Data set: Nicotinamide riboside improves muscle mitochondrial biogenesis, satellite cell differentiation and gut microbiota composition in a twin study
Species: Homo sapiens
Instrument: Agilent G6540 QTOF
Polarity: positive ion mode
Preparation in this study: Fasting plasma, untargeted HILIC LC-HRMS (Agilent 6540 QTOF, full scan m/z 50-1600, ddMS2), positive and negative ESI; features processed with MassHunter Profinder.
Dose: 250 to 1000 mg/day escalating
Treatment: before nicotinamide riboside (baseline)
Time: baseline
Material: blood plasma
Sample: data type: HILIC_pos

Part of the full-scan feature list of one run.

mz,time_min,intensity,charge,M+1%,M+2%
157.169,4.20,5.8e2,-,-,-
285.298,4.20,5.2e2,-,-,-
454.368,4.20,4.6e2,-,-,-
356.077,4.20,3.8e2,-,-,-
453.397,4.21,9.1e2,-,-,-
557.445,4.21,5.2e2,-,-,-
358.092,4.21,3.9e2,-,-,-
226.024,4.22,6.6e2,-,-,-
565.567,4.22,5.5e2,-,-,-
155.117,4.22,5.5e2,-,-,-
351.332,4.22,4.2e2,-,-,-
679.512,4.23,1.1e3,-,-,-
103.053,4.23,9.2e2,-,-,-
210.159,4.23,8.1e2,-,-,-
198.158,4.23,6.1e2,-,-,-
541.450,4.23,5.7e2,-,-,-
381.340,4.23,4.8e2,-,-,-
659.513,4.23,4.7e2,-,-,-
123.056,4.23,3.8e2,-,-,-
186.122,4.23,3.8e2,-,-,-
258.108,4.24,1.2e3,-,-,-
312.157,4.24,9.1e2,-,-,-
828.534,4.24,7.4e2,1,66,-
496.339,4.24,6.9e2,-,-,-
392.287,4.24,5.7e2,-,-,-
211.144,4.24,3.8e2,-,-,-
149.060,4.25,1.9e3,-,-,-
243.134,4.25,7.5e2,-,-,-
184.144,4.25,5.0e2,-,-,-
199.180,4.25,4.9e2,-,-,-
217.155,4.25,4.6e2,-,-,-
473.136,4.25,4.3e2,-,-,-
89.059,4.25,4.2e2,-,-,-
251.156,4.25,3.9e2,-,-,-
222.112,4.26,7.7e2,-,-,-
312.229,4.26,7.5e2,-,-,-
402.095,4.26,6.4e2,-,-,-
128.072,4.26,6.1e2,-,-,-
262.251,4.26,5.3e2,-,-,-
458.179,4.26,4.4e2,-,-,-
